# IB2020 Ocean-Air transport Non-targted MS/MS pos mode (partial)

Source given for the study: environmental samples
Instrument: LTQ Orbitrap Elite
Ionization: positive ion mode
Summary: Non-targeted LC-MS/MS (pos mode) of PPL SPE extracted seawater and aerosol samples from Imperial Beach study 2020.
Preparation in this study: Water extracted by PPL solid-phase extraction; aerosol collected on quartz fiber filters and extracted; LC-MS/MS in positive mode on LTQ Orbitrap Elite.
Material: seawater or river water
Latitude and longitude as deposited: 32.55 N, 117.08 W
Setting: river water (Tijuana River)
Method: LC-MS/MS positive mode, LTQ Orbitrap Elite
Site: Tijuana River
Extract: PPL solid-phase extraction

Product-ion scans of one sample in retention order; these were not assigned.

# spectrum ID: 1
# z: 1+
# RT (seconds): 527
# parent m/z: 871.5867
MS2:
(869.577, 100)
(871.582, 98)
(869.721, 4)

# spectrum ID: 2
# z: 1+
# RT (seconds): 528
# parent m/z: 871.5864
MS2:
(871.583, 100)
(869.577, 93)

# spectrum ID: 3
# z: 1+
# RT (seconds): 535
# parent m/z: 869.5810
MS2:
(869.576, 100)
(869.720, 3)
(869.784, 3)
(868.563, 2)

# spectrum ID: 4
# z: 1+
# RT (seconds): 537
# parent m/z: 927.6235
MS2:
(927.619, 100)
(927.776, 3)
(927.850, 3)

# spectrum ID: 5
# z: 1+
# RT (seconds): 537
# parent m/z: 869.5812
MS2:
(869.576, 100)
(869.720, 3)

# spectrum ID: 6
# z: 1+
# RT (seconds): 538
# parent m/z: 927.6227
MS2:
(927.620, 100)
(927.776, 5)
(927.852, 3)

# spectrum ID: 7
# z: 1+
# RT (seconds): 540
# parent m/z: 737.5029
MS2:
(737.500, 100)
(737.663, 3)

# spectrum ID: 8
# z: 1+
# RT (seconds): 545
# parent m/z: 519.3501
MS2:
(519.348, 100)
(184.072, 2)
(104.106, 1)

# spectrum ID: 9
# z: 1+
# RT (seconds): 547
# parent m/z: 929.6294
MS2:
(929.624, 100)
(927.618, 75)

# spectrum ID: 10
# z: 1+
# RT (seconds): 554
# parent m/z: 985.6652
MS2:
(985.661, 100)
(985.914, 3)
(985.833, 3)

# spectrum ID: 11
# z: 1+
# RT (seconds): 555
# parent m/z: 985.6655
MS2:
(985.661, 100)
(985.832, 5)
(985.915, 4)

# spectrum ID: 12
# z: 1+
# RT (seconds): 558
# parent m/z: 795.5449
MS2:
(795.540, 100)
